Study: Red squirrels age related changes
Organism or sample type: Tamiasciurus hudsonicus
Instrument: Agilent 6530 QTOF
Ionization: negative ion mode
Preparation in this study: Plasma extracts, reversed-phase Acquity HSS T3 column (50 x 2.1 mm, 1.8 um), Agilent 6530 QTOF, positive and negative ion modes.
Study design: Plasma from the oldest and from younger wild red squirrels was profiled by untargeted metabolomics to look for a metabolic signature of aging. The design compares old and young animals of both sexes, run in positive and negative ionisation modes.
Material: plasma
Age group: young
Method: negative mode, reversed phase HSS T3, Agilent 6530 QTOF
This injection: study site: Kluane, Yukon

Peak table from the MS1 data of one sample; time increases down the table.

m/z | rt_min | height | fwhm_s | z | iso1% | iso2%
513.271 | 15.94 | 1.3e3 | 6 | - | - | -
509.238 | 15.95 | 1.2e3 | 7 | - | - | -
221.844 | 15.95 | 1.1e3 | 20 | - | - | -
453.213 | 15.96 | 3.1e3 | 5 | 1 | 26 | -
495.260 | 15.99 | 1.3e3 | 6 | 1 | 31 | -
145.930 | 15.99 | 1.1e3 | 19 | - | - | -
259.816 | 15.99 | 1.1e3 | 22 | - | - | -
146.939 | 16.01 | 1.3e3 | 21 | - | - | -
331.153 | 16.03 | 1.6e3 | 3 | 1 | 35 | -
207.051 | 16.03 | 1.1e3 | 23 | - | - | -
243.076 | 16.04 | 1.4e3 | 5 | - | - | -
331.156 | 16.05 | 1.3e3 | 7 | - | - | -
110.976 | 16.05 | 1.2e3 | 5 | - | - | -
309.074 | 16.07 | 1.0e3 | 28 | - | - | -
469.208 | 16.08 | 6.2e3 | 5 | 1 | 29 | -
263.071 | 16.08 | 1.4e3 | 21 | - | - | -
308.065 | 16.10 | 5.8e3 | 24 | - | - | -
161.045 | 16.11 | 1.4e3 | 43 | - | - | -
397.151 | 16.12 | 2.7e3 | 5 | 1 | 20 | -
145.928 | 16.16 | 1.0e3 | 8 | - | - | -
567.182 | 16.16 | 1.0e3 | 4 | - | - | -
207.836 | 16.17 | 4.4e3 | 288 | - | - | -
110.977 | 16.17 | 9.9e2 | 16 | - | - | -
512.265 | 16.18 | 2.5e3 | 6 | 1 | 41 | -
257.175 | 16.19 | 4.3e3 | 5 | 1 | 21 | -
511.255 | 16.20 | 3.3e3 | 5 | - | - | -
497.276 | 16.20 | 2.8e3 | 5 | 1 | 32 | -
427.196 | 16.21 | 2.7e3 | 6 | 1 | 29 | -
201.888 | 16.22 | 1.3e3 | 28 | - | - | -
667.334 | 16.22 | 1.1e3 | 6 | 1 | 40 | -
134.890 | 16.22 | 1.3e3 | 19 | - | - | -
145.930 | 16.27 | 1.1e3 | 8 | - | - | -
455.229 | 16.29 | 1.6e3 | 6 | - | - | -
207.932 | 16.29 | 1.3e3 | 5 | - | - | -
272.187 | 16.30 | 1.7e3 | 5 | - | - | -
146.938 | 16.30 | 1.4e3 | 24 | - | - | -
294.184 | 16.30 | 1.2e3 | 5 | - | - | -
401.216 | 16.31 | 1.3e3 | 5 | 1 | 27 | -
491.300 | 16.35 | 5.7e3 | 5 | 1 | 38 | 8
523.327 | 16.36 | 1.3e3 | 4 | 1 | 34 | -
207.052 | 16.38 | 1.3e3 | 18 | - | - | -
549.235 | 16.39 | 3.8e3 | 5 | 1 | 39 | 13
775.678 | 16.39 | 2.5e3 | 5 | 1 | 20 | -
207.930 | 16.42 | 1.5e3 | 24 | - | - | -
259.816 | 16.42 | 1.1e3 | 22 | - | - | -
667.333 | 16.42 | 1.1e3 | 5 | - | - | -
233.861 | 16.48 | 1.0e3 | 15 | - | - | -
496.273 | 16.49 | 1.1e3 | 12 | - | - | -
134.891 | 16.51 | 1.5e3 | 10 | - | - | -
523.217 | 16.52 | 6.1e3 | 5 | 1 | 25 | -
513.189 | 16.52 | 2.6e3 | 4 | 1 | 22 | 29
535.256 | 16.52 | 2.0e3 | 5 | 1 | 34 | -
591.202 | 16.52 | 1.2e3 | 6 | 1 | 35 | -
911.467 | 16.52 | 1.2e3 | 4 | - | - | -
187.134 | 16.52 | 3.3e3 | 6 | - | - | -
374.254 | 16.54 | 1.3e3 | 6 | - | - | -
275.166 | 16.57 | 4.1e3 | 5 | 1 | 21 | -
187.874 | 16.57 | 1.1e3 | 56 | - | - | -
651.339 | 16.57 | 3.3e3 | 4 | 1 | 38 | -
259.816 | 16.60 | 1.1e3 | 18 | - | - | -
269.839 | 16.61 | 1.8e3 | 150 | - | - | -
427.197 | 16.61 | 1.3e3 | 6 | - | - | -
530.280 | 16.62 | 3.1e3 | 10 | 1 | 35 | 15
514.284 | 16.62 | 2.7e3 | 7 | - | - | -
219.848 | 16.62 | 1.6e3 | 30 | - | - | -
146.939 | 16.62 | 1.1e3 | 18 | - | - | -
209.834 | 16.65 | 1.6e3 | 249 | - | - | -
161.045 | 16.65 | 1.5e3 | 170 | - | - | -
235.924 | 16.65 | 1.1e3 | 70 | - | - | -
511.255 | 16.68 | 1.6e3 | 6 | - | - | -
299.186 | 16.71 | 3.0e3 | 5 | 1 | 19 | -
967.004 | 16.71 | 1.8e3 | 322 | - | - | -
646.322 | 16.72 | 1.3e3 | 5 | - | - | -
229.145 | 16.72 | 1.7e3 | 5 | - | - | -
233.862 | 16.76 | 1.2e3 | 13 | - | - | -
207.054 | 16.77 | 1.1e3 | 10 | - | - | -
505.187 | 16.79 | 4.4e3 | 5 | 1 | 34 | -
242.944 | 16.82 | 1.8e3 | 15 | - | - | -
207.050 | 16.82 | 1.2e3 | 15 | - | - | -
637.358 | 16.83 | 4.7e3 | 5 | 1 | 40 | 14
248.961 | 16.86 | 1.4e3 | 109 | - | - | -
547.217 | 16.87 | 1.2e3 | 5 | - | - | -
207.054 | 16.87 | 1.0e3 | 9 | - | - | -
242.946 | 16.88 | 1.8e3 | 33 | - | - | -
425.181 | 16.92 | 1.5e3 | 5 | 1 | 24 | -
259.818 | 16.92 | 1.0e3 | 10 | - | - | -
455.228 | 16.92 | 5.1e3 | 5 | 1 | 24 | -
653.353 | 16.92 | 1.4e3 | 5 | 1 | 45 | -
146.934 | 16.92 | 1.3e3 | 6 | - | - | -
267.850 | 16.92 | 1.1e3 | 6 | - | - | -
207.931 | 16.93 | 1.4e3 | 20 | - | - | -
329.233 | 16.94 | 2.9e3 | 5 | 1 | 26 | -
219.846 | 16.94 | 1.6e3 | 7 | - | - | -
134.865 | 16.95 | 1.8e3 | 244 | - | - | -
173.925 | 16.95 | 1.0e3 | 11 | - | - | -
514.284 | 16.97 | 2.2e3 | 9 | 1 | 36 | -
333.207 | 16.98 | 1.3e3 | 9 | - | - | -
145.930 | 17.00 | 1.1e3 | 45 | - | - | -
173.926 | 17.01 | 1.0e3 | 15 | - | - | -
530.279 | 17.03 | 1.7e3 | 10 | 1 | 45 | -
329.176 | 17.04 | 1.8e3 | 4 | - | - | -
637.358 | 17.07 | 1.3e3 | 5 | 1 | 34 | -
269.838 | 17.09 | 1.6e3 | 27 | - | - | -
498.289 | 17.10 | 1.4e3 | 9 | 1 | 33 | -
146.937 | 17.11 | 1.2e3 | 11 | - | - | -
239.128 | 17.12 | 3.3e3 | 5 | 1 | 17 | -
285.207 | 17.12 | 2.4e3 | 4 | 1 | 19 | -
185.118 | 17.12 | 2.8e3 | 9 | - | - | -
201.149 | 17.13 | 1.9e3 | 6 | - | - | -
402.250 | 17.21 | 3.9e3 | 19 | 1 | 23 | -
329.233 | 17.22 | 2.2e3 | 8 | - | - | -
323.184 | 17.23 | 1.6e3 | 4 | - | - | -
207.934 | 17.23 | 1.2e3 | 9 | - | - | -
215.165 | 17.24 | 1.2e3 | 5 | - | - | -
221.843 | 17.26 | 1.3e3 | 40 | - | - | -
273.150 | 17.27 | 1.2e3 | 5 | - | - | -
170.870 | 17.27 | 1.0e3 | 51 | - | - | -
514.280 | 17.28 | 6.2e3 | 9 | 1 | 32 | 10
319.175 | 17.30 | 1.6e3 | 6 | - | - | -
331.190 | 17.30 | 1.4e3 | 4 | - | - | -
267.848 | 17.30 | 1.2e3 | 111 | - | - | -
580.257 | 17.32 | 2.1e3 | 8 | 1 | 36 | -
271.835 | 17.32 | 1.4e3 | 136 | - | - | -
255.079 | 17.37 | 1.6e3 | 6 | - | - | -
146.939 | 17.37 | 1.1e3 | 4 | - | - | -
173.926 | 17.37 | 1.0e3 | 17 | - | - | -
425.181 | 17.39 | 2.3e3 | 6 | 1 | 31 | -
329.233 | 17.41 | 1.5e3 | 13 | - | - | -
215.869 | 17.42 | 2.3e3 | 240 | - | - | -
175.021 | 17.42 | 1.9e3 | 20 | - | - | -
359.171 | 17.42 | 6.0e3 | 9 | - | - | -
335.223 | 17.43 | 1.3e3 | 5 | - | - | -
287.198 | 17.44 | 2.6e3 | 5 | - | - | -
298.184 | 17.44 | 1.2e3 | 5 | - | - | -
277.169 | 17.45 | 2.5e3 | 5 | 1 | 14 | 38
219.847 | 17.45 | 1.7e3 | 25 | - | - | -
360.174 | 17.45 | 1.3e3 | 9 | - | - | -
644.308 | 17.47 | 1.2e3 | 5 | 1 | 42 | -
690.317 | 17.47 | 2.4e3 | 17 | 1 | 43 | 19
255.120 | 17.50 | 2.3e3 | 5 | - | - | -
146.936 | 17.50 | 1.2e3 | 8 | - | - | -
344.655 | 17.51 | 1.4e3 | 13 | - | - | -
245.091 | 17.51 | 1.1e3 | 4 | - | - | -
242.945 | 17.52 | 1.8e3 | 17 | - | - | -
333.206 | 17.56 | 1.5e3 | 5 | - | - | -
351.138 | 17.57 | 1.0e3 | 4 | - | - | -
329.153 | 17.58 | 1.6e3 | 5 | 1 | 34 | -
269.837 | 17.58 | 1.4e3 | 4 | - | - | -
361.165 | 17.59 | 2.7e3 | 5 | - | - | -
388.271 | 17.61 | 6.3e3 | 5 | 1 | 23 | -
355.208 | 17.62 | 1.0e3 | 5 | - | - | -
397.151 | 17.64 | 2.7e3 | 6 | 1 | 30 | -
264.982 | 17.65 | 2.1e3 | 5 | - | - | -
266.980 | 17.67 | 1.3e3 | 6 | - | - | -
402.248 | 17.70 | 1.5e3 | 8 | - | - | -
263.071 | 17.70 | 1.2e3 | 6 | - | - | -
187.873 | 17.72 | 1.0e3 | 26 | - | - | -
146.940 | 17.73 | 1.1e3 | 4 | - | - | -
495.260 | 17.74 | 3.3e3 | 5 | 1 | 38 | -
233.862 | 17.74 | 1.3e3 | 41 | - | - | -
271.835 | 17.76 | 1.4e3 | 23 | - | - | -
309.170 | 17.77 | 3.0e3 | 6 | - | - | -
249.149 | 17.78 | 3.8e3 | 5 | 1 | 14 | -
331.194 | 17.82 | 1.5e3 | 4 | 1 | 30 | -
351.217 | 17.82 | 1.3e3 | 7 | - | - | -
248.961 | 17.84 | 1.5e3 | 86 | - | - | -
201.889 | 17.84 | 1.3e3 | 94 | - | - | -
146.936 | 17.84 | 1.2e3 | 3 | - | - | -
293.175 | 17.85 | 6.2e3 | 6 | 1 | 17 | -
207.932 | 17.85 | 1.1e3 | 11 | - | - | -
491.301 | 17.86 | 1.7e3 | 5 | - | - | -
514.283 | 17.86 | 1.3e3 | 10 | - | - | -
333.206 | 17.87 | 2.1e3 | 5 | 1 | 22 | -
145.929 | 17.87 | 1.2e3 | 75 | - | - | -
235.924 | 17.87 | 1.0e3 | 58 | - | - | -
301.210 | 17.88 | 1.1e3 | 6 | - | - | -
301.214 | 17.89 | 9.9e2 | 4 | - | - | -
102.956 | 17.90 | 2.5e3 | 193 | - | - | -
329.234 | 17.92 | 1.1e3 | 8 | - | - | -
146.937 | 17.93 | 1.3e3 | 12 | - | - | -
134.891 | 17.94 | 2.0e3 | 101 | - | - | -
242.945 | 17.95 | 1.8e3 | 32 | - | - | -
559.219 | 17.95 | 1.7e3 | 5 | 1 | 29 | -
207.052 | 17.97 | 1.3e3 | 60 | - | - | -
323.222 | 17.97 | 1.4e3 | 5 | - | - | -
342.209 | 17.98 | 1.1e3 | 3 | - | - | -
627.375 | 17.99 | 1.8e3 | 5 | 1 | 42 | -
341.143 | 18.00 | 1.6e3 | 5 | - | - | -
551.324 | 18.01 | 2.6e3 | 6 | 1 | 30 | -
279.867 | 18.01 | 1.4e3 | 56 | - | - | -
531.309 | 18.02 | 1.8e3 | 4 | - | - | -
541.337 | 18.03 | 5.8e3 | 5 | 1 | 35 | 10
201.891 | 18.07 | 1.3e3 | 4 | - | - | -
351.111 | 18.07 | 1.0e3 | 3 | - | - | -
350.104 | 18.08 | 3.4e3 | 5 | - | - | -
594.304 | 18.08 | 1.1e3 | 5 | - | - | -
279.869 | 18.11 | 1.1e3 | 8 | - | - | -
243.159 | 18.12 | 1.8e3 | 5 | - | - | -
215.166 | 18.12 | 1.0e3 | 6 | - | - | -
207.932 | 18.15 | 1.1e3 | 10 | - | - | -
496.274 | 18.18 | 3.6e3 | 9 | 1 | 36 | -
309.171 | 18.18 | 1.0e3 | 8 | - | - | -
233.864 | 18.21 | 1.2e3 | 3 | - | - | -
279.867 | 18.22 | 1.3e3 | 11 | - | - | -
331.190 | 18.24 | 3.3e3 | 6 | 1 | 25 | -
331.192 | 18.25 | 3.1e3 | 6 | 1 | 26 | -
409.187 | 18.29 | 4.6e3 | 5 | 1 | 23 | -
339.103 | 18.29 | 2.7e3 | 5 | 1 | 29 | -
213.149 | 18.29 | 2.6e3 | 4 | 1 | 12 | -
242.946 | 18.29 | 2.0e3 | 8 | - | - | -
263.163 | 18.29 | 1.1e3 | 3 | - | - | -
333.206 | 18.30 | 3.3e3 | 8 | 1 | 24 | -
285.126 | 18.31 | 3.3e3 | 23 | - | - | -
566.278 | 18.32 | 1.3e3 | 9 | - | - | -
465.213 | 18.33 | 1.6e3 | 5 | 1 | 29 | -
217.865 | 18.34 | 1.4e3 | 71 | - | - | -
335.222 | 18.34 | 1.1e3 | 8 | 1 | 31 | -
344.655 | 18.35 | 1.6e3 | 48 | - | - | -
637.359 | 18.36 | 1.5e3 | 6 | - | - | -
531.303 | 18.36 | 1.1e3 | 4 | - | - | -
541.339 | 18.37 | 2.6e3 | 5 | 1 | 46 | -
289.123 | 18.37 | 1.0e3 | 19 | - | - | -
164.926 | 18.38 | 2.2e3 | 194 | - | - | -
219.849 | 18.38 | 1.6e3 | 10 | - | - | -
515.284 | 18.38 | 1.1e3 | 4 | - | - | -
671.293 | 18.39 | 1.4e3 | 11 | - | - | -
242.947 | 18.43 | 1.9e3 | 16 | - | - | -
660.169 | 18.45 | 5.4e3 | 6 | 1 | 46 | 15
209.834 | 18.47 | 1.4e3 | 13 | - | - | -
269.839 | 18.48 | 2.1e3 | 60 | - | - | -
259.817 | 18.48 | 1.2e3 | 32 | - | - | -
207.928 | 18.48 | 1.1e3 | 6 | - | - | -
477.248 | 18.49 | 1.2e3 | 6 | - | - | -
187.874 | 18.50 | 1.2e3 | 26 | - | - | -
627.374 | 18.51 | 2.7e3 | 5 | 1 | 29 | -
233.862 | 18.51 | 1.8e3 | 22 | - | - | -
215.869 | 18.52 | 2.3e3 | 56 | - | - | -
219.847 | 18.52 | 2.1e3 | 12 | 1 | 20 | -
640.228 | 18.52 | 1.4e3 | 15 | 1 | 40 | 47
211.917 | 18.52 | 1.1e3 | 11 | - | - | -
690.316 | 18.53 | 2.7e3 | 57 | 1 | 47 | -
201.889 | 18.53 | 2.2e3 | 8 | - | - | -
317.965 | 18.53 | 1.3e3 | 4 | - | - | -
203.886 | 18.53 | 1.2e3 | 15 | - | - | -
136.893 | 18.53 | 1.1e3 | 6 | - | - | -
572.242 | 18.53 | 5.0e3 | 13 | 1 | 36 | 42
567.316 | 18.53 | 1.7e3 | 28 | - | - | -
645.238 | 18.53 | 1.2e3 | 13 | - | - | -
491.198 | 18.53 | 1.0e3 | 5 | - | - | -
319.962 | 18.53 | 1.0e3 | 5 | - | - | -
402.285 | 18.54 | 2.2e3 | 6 | 1 | 27 | -
325.148 | 18.55 | 2.6e3 | 6 | 1 | 25 | -
333.206 | 18.55 | 2.6e3 | 5 | 1 | 25 | -
561.229 | 18.55 | 1.5e3 | 5 | - | - | -
584.274 | 18.57 | 2.3e3 | 13 | - | - | -
639.164 | 18.57 | 1.5e3 | 7 | - | - | -
300.200 | 18.57 | 9.9e2 | 5 | - | - | -
571.177 | 18.58 | 4.0e3 | 7 | - | - | -
961.381 | 18.58 | 1.9e3 | 4 | 1 | 47 | -
580.125 | 18.58 | 1.4e3 | 6 | 1 | 60 | -
555.124 | 18.58 | 1.1e3 | 4 | - | - | -
437.393 | 18.58 | 1.0e3 | 4 | - | - | -
950.495 | 18.58 | 4.5e3 | 5 | 1 | 62 | 25
134.892 | 18.58 | 3.2e3 | 54 | - | - | -
565.160 | 18.58 | 2.9e3 | 7 | - | - | -
596.045 | 18.58 | 1.9e3 | 4 | 1 | 33 | 106
259.172 | 18.58 | 1.4e3 | 2 | - | - | -
566.155 | 18.58 | 1.4e3 | 7 | 1 | 36 | -
195.811 | 18.58 | 1.2e3 | 5 | - | - | -
153.868 | 18.58 | 1.1e3 | 9 | - | - | -
160.842 | 18.59 | 4.7e3 | 9 | - | - | -
560.068 | 18.59 | 3.3e3 | 4 | - | - | -
562.069 | 18.59 | 2.5e3 | 4 | 1 | 38 | -
164.835 | 18.59 | 1.8e3 | 9 | - | - | -
561.147 | 18.59 | 1.4e3 | 9 | - | - | -
197.808 | 18.59 | 1.4e3 | 6 | - | - | -
525.169 | 18.59 | 1.3e3 | 6 | 1 | 36 | -
951.354 | 18.59 | 1.1e3 | 5 | 1 | 59 | 40
162.839 | 18.60 | 5.0e3 | 9 | - | - | -
845.395 | 18.60 | 2.7e3 | 4 | 1 | 53 | 22
457.186 | 18.60 | 1.8e3 | 6 | 1 | 25 | -
459.202 | 18.60 | 1.5e3 | 6 | - | - | -
267.114 | 18.61 | 1.7e3 | 7 | - | - | -
614.210 | 18.61 | 1.2e3 | 13 | - | - | -
136.891 | 18.61 | 1.1e3 | 14 | - | - | -
644.244 | 18.62 | 2.1e3 | 13 | - | - | -
170.870 | 18.62 | 1.2e3 | 36 | - | - | -
957.970 | 18.63 | 1.3e3 | 334 | - | - | -
637.361 | 18.63 | 1.6e3 | 5 | 1 | 52 | -
221.843 | 18.63 | 1.3e3 | 25 | - | - | -
477.175 | 18.63 | 1.2e3 | 5 | - | - | -
650.260 | 18.64 | 2.9e3 | 15 | - | - | -
281.864 | 18.64 | 1.1e3 | 56 | - | - | -
127.870 | 18.64 | 1.1e3 | 28 | - | - | -
265.851 | 18.65 | 1.8e3 | 12 | - | - | -
267.849 | 18.65 | 1.5e3 | 34 | - | - | -
651.334 | 18.66 | 3.5e3 | 4 | 1 | 30 | -
361.187 | 18.66 | 3.3e3 | 5 | 1 | 19 | -
203.886 | 18.66 | 1.3e3 | 18 | - | - | -
172.867 | 18.66 | 1.2e3 | 11 | - | - | -
317.211 | 18.67 | 1.2e3 | 5 | 1 | 31 | -
627.375 | 18.67 | 1.1e3 | 5 | - | - | -
215.165 | 18.68 | 4.2e3 | 6 | 1 | 16 | -
217.865 | 18.68 | 2.0e3 | 24 | - | - | -
279.867 | 18.68 | 1.7e3 | 22 | - | - | -
235.858 | 18.68 | 1.4e3 | 41 | - | - | -
125.873 | 18.69 | 1.5e3 | 14 | - | - | -
205.839 | 18.70 | 4.6e3 | 83 | - | - | -
207.836 | 18.71 | 4.7e3 | 82 | - | - | -
271.835 | 18.71 | 1.7e3 | 81 | - | - | -
265.856 | 18.72 | 1.4e3 | 4 | - | - | -
164.927 | 18.74 | 1.9e3 | 7 | - | - | -
207.928 | 18.75 | 1.2e3 | 7 | - | - | -
333.193 | 18.76 | 3.5e3 | 6 | - | - | -
433.188 | 18.77 | 2.4e3 | 5 | 1 | 20 | -
541.338 | 18.77 | 2.4e3 | 5 | 1 | 40 | -
504.251 | 18.77 | 1.9e3 | 8 | 1 | 35 | 56
531.307 | 18.77 | 1.0e3 | 4 | - | - | -
173.926 | 18.78 | 1.4e3 | 47 | - | - | -
468.275 | 18.78 | 3.1e3 | 9 | 1 | 31 | -
269.839 | 18.80 | 2.0e3 | 83 | - | - | -
498.289 | 18.80 | 1.6e3 | 10 | - | - | -
289.121 | 18.80 | 1.0e3 | 17 | - | - | -
273.831 | 18.80 | 1.0e3 | 10 | - | - | -
469.280 | 18.83 | 1.1e3 | 5 | - | - | -
239.164 | 18.84 | 1.0e3 | 5 | - | - | -
351.217 | 18.87 | 1.0e3 | 6 | - | - | -
333.206 | 18.88 | 1.7e3 | 6 | - | - | -
265.852 | 18.89 | 1.5e3 | 16 | - | - | -
627.373 | 18.90 | 4.5e3 | 5 | 1 | 39 | -
134.865 | 18.91 | 1.8e3 | 19 | - | - | -
221.946 | 18.93 | 2.8e3 | 476 | - | - | -
209.834 | 18.93 | 1.5e3 | 81 | - | - | -
635.342 | 18.93 | 1.4e3 | 6 | - | - | -
331.249 | 18.98 | 3.3e3 | 4 | 1 | 22 | -
578.355 | 18.99 | 4.5e3 | 6 | 1 | 35 | -
146.936 | 19.01 | 1.3e3 | 92 | - | - | -
423.165 | 19.02 | 1.2e3 | 5 | - | - | -
266.102 | 19.03 | 2.6e3 | 5 | 1 | 20 | -
639.372 | 19.05 | 2.1e3 | 5 | - | - | -
289.121 | 19.05 | 1.3e3 | 28 | 2 | 42 | -
242.945 | 19.07 | 2.0e3 | 24 | - | - | -
433.188 | 19.07 | 1.7e3 | 6 | 1 | 28 | -
609.345 | 19.07 | 1.0e3 | 4 | 1 | 49 | -
515.231 | 19.08 | 5.5e3 | 4 | 1 | 33 | -
265.850 | 19.08 | 1.1e3 | 3 | - | - | -
531.309 | 19.08 | 4.1e3 | 5 | 1 | 32 | 37
207.929 | 19.09 | 1.0e3 | 9 | - | - | -
413.218 | 19.09 | 1.0e3 | 4 | - | - | -
371.209 | 19.12 | 2.3e3 | 4 | 1 | 29 | -
333.208 | 19.12 | 1.7e3 | 5 | - | - | -
628.313 | 19.15 | 1.2e3 | 5 | - | - | -
556.326 | 19.16 | 1.5e3 | 4 | 1 | 36 | -
145.928 | 19.16 | 1.3e3 | 45 | - | - | -
136.892 | 19.17 | 1.1e3 | 23 | - | - | -
119.907 | 19.19 | 1.7e3 | 84 | - | - | -
610.265 | 19.21 | 2.7e3 | 5 | 1 | 38 | -
387.286 | 19.22 | 2.5e3 | 5 | 1 | 27 | -
242.946 | 19.25 | 1.9e3 | 12 | - | - | -
329.233 | 19.28 | 2.7e3 | 5 | 1 | 21 | -
435.203 | 19.28 | 6.2e3 | 6 | 1 | 27 | -
371.208 | 19.28 | 3.8e3 | 5 | 1 | 26 | -
239.067 | 19.29 | 2.9e3 | 5 | 1 | 17 | -
315.196 | 19.33 | 3.0e3 | 4 | - | - | -
207.053 | 19.33 | 1.0e3 | 35 | - | - | -
287.613 | 19.35 | 1.1e3 | 34 | - | - | -
257.176 | 19.36 | 2.3e3 | 5 | - | - | -
249.152 | 19.36 | 1.0e3 | 40 | - | - | -
399.201 | 19.38 | 4.2e3 | 4 | 1 | 25 | -
471.242 | 19.38 | 1.1e3 | 20 | 1 | 34 | -
399.204 | 19.40 | 4.2e3 | 7 | 1 | 25 | -
484.288 | 19.40 | 2.3e3 | 5 | 1 | 31 | -
452.278 | 19.40 | 1.9e3 | 5 | 1 | 28 | 41
474.254 | 19.40 | 1.6e3 | 3 | - | - | -
854.529 | 19.42 | 1.6e3 | 4 | 1 | 58 | -
465.322 | 19.42 | 1.2e3 | 5 | 1 | 34 | -
537.144 | 19.43 | 3.5e3 | 5 | 1 | 34 | 23
573.192 | 19.43 | 3.1e3 | 6 | 1 | 31 | 12
897.424 | 19.43 | 2.4e3 | 4 | 1 | 48 | 18
459.201 | 19.43 | 1.4e3 | 6 | - | - | -
161.045 | 19.43 | 1.3e3 | 53 | - | - | -
495.178 | 19.43 | 5.9e3 | 5 | 1 | 27 | 39
563.163 | 19.43 | 1.7e3 | 6 | 1 | 32 | 49
567.174 | 19.44 | 1.8e3 | 5 | 1 | 58 | -
641.181 | 19.44 | 1.4e3 | 5 | - | - | -
101.936 | 19.44 | 1.2e3 | 32 | - | - | -
383.184 | 19.47 | 2.0e3 | 5 | 1 | 30 | -
333.208 | 19.48 | 3.7e3 | 4 | - | - | -
187.874 | 19.49 | 1.0e3 | 33 | - | - | -
430.281 | 19.50 | 1.3e3 | 9 | - | - | -
287.614 | 19.51 | 1.0e3 | 6 | - | - | -
496.274 | 19.52 | 2.0e3 | 13 | 1 | 39 | -
207.051 | 19.52 | 1.1e3 | 7 | - | - | -
178.976 | 19.54 | 1.5e3 | 63 | - | - | -
627.374 | 19.55 | 1.3e3 | 5 | - | - | -
235.858 | 19.55 | 1.2e3 | 31 | - | - | -
289.119 | 19.55 | 1.2e3 | 4 | - | - | -
625.358 | 19.56 | 2.3e3 | 7 | 1 | 42 | -
546.298 | 19.57 | 1.9e3 | 5 | 1 | 27 | 35
136.893 | 19.57 | 1.1e3 | 8 | - | - | -
